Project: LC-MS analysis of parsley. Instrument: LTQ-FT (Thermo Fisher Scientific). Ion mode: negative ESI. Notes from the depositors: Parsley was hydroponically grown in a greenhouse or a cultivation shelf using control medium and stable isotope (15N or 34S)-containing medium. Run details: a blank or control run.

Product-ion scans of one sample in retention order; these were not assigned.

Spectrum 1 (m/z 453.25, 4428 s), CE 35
strong (>30%): 407.36
medium (5-30%): 435.01
weak (<5%): 436.02

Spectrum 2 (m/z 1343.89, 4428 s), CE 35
strong (>30%): 1223.03

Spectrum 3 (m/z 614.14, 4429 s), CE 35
strong (>30%): 269.36 322.27 438.24 485.71 503.23 510.72 527.79 529.96 539.46 541.24 546.10 567.70 586.10 595.44 597.20 609.94 613.85
medium (5-30%): 523.34

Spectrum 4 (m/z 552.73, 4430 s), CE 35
strong (>30%): 221.96 456.26
medium (5-30%): 203.86 219.56 244.94 379.75 457.40 495.44 506.00 507.40 514.08 516.19 525.38 534.32
weak (<5%): 410.39 449.25

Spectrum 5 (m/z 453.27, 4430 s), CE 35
strong (>30%): 407.44
medium (5-30%): 435.06

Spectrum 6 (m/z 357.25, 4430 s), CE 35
strong (>30%): 339.25
medium (5-30%): 271.26 285.44 315.10 323.43 341.38
weak (<5%): 199.21 229.29 243.18 273.50 299.23 311.07 313.12 321.43

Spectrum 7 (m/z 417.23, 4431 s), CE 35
strong (>30%): 353.26 371.25 399.50
medium (5-30%): 257.10 259.05 289.11 345.37 349.05 373.10 374.01 381.29 389.16 397.35 398.82 401.94 411.25 417.26
weak (<5%): 382.15

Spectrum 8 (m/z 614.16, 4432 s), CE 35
strong (>30%): 281.87 331.36 520.32 568.19 568.81 578.21 585.24 595.85 596.88
medium (5-30%): 380.47 446.20 466.39 519.42 538.45 541.30 546.34 576.48 613.85

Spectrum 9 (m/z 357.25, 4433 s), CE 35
strong (>30%): 339.23
medium (5-30%): 311.09 313.28 323.29 341.35
weak (<5%): 185.04 199.22 229.23 243.13 257.22 271.26 283.18 315.40

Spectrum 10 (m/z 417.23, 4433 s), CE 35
strong (>30%): 259.17 353.27 370.94 399.18
medium (5-30%): 243.22 276.93 290.14 333.09 343.39 345.05 355.31 373.10 381.34 382.24 397.27 402.35 410.89 417.24

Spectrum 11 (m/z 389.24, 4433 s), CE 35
strong (>30%): 371.34
medium (5-30%): 227.28 261.35 275.23 325.33 343.22 353.50 372.29 373.19
weak (<5%): 144.99 219.24 243.19 329.66 341.27

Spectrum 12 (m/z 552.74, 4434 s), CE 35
strong (>30%): 221.79 456.19
medium (5-30%): 203.90 428.87 454.30 457.13 463.30 508.43 513.97 515.88 516.48
weak (<5%): 455.16 506.69 514.89 517.51 534.33 553.11

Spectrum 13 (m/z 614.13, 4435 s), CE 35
strong (>30%): 567.75
medium (5-30%): 281.78 385.01 399.18 512.39 524.33 525.32 527.43 543.56 546.14 549.70 558.88 569.66 577.48 578.26 585.91 594.15 596.29

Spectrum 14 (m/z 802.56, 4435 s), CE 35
strong (>30%): 742.54
medium (5-30%): 455.13 472.24 738.04 756.31 766.67 784.39 802.62
weak (<5%): 769.50

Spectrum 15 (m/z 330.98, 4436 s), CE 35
strong (>30%): 313.36
medium (5-30%): 268.30 286.25 314.39 315.39
weak (<5%): 193.24 269.42 285.57 317.15

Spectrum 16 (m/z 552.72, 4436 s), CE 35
strong (>30%): 221.90 456.31
medium (5-30%): 203.69 435.15 457.23 506.34 508.32 514.08 515.46 516.35 534.63 543.50
weak (<5%): 222.94 332.18 454.27 494.20 517.36 535.44

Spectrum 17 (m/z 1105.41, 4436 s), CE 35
strong (>30%): 1086.21
medium (5-30%): 709.63 804.85 956.28 1040.53 1058.76

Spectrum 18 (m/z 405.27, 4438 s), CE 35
strong (>30%): 359.29
medium (5-30%): 341.32
weak (<5%): 387.50

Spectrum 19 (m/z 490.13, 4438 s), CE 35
strong (>30%): 454.27

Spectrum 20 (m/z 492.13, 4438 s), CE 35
strong (>30%): 454.26 455.40 456.28
medium (5-30%): 445.53
weak (<5%): 343.05 446.47

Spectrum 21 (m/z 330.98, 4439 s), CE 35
strong (>30%): 313.30
medium (5-30%): 268.26 269.27 314.35
weak (<5%): 286.09

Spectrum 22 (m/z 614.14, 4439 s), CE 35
strong (>30%): 517.46 518.29 541.44 564.10 567.19 570.42 582.10 595.55 596.75
medium (5-30%): 201.05 282.16 433.99 478.49 482.40 545.99 546.97 567.94 598.66

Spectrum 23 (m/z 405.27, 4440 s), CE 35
strong (>30%): 359.25
medium (5-30%): 341.38 387.35

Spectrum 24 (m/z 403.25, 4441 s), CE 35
strong (>30%): 339.29 357.07 385.01
medium (5-30%): 201.17 311.21 317.51 359.15 367.23 373.62
weak (<5%): 173.33 199.29 334.60 399.38

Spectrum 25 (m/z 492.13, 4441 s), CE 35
strong (>30%): 454.19 455.38 456.36
medium (5-30%): 445.65 446.47
weak (<5%): 406.53

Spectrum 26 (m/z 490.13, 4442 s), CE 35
strong (>30%): 454.25

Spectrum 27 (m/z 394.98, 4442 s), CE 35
strong (>30%): 332.06
medium (5-30%): 331.07 377.39

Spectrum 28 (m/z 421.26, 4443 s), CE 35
strong (>30%): 339.38 357.39 375.08 403.19
medium (5-30%): 185.15 283.27 297.27 323.60 325.41 341.11 346.00 377.31
weak (<5%): 243.12 386.17 392.33 404.03

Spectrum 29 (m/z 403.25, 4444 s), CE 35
strong (>30%): 339.38 357.26
medium (5-30%): 384.76 385.40 387.50
weak (<5%): 128.93 148.81 275.18 351.60

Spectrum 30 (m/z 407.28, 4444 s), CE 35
strong (>30%): 343.36 389.40
medium (5-30%): 311.03 329.38 361.31
weak (<5%): 325.43 359.45 363.43
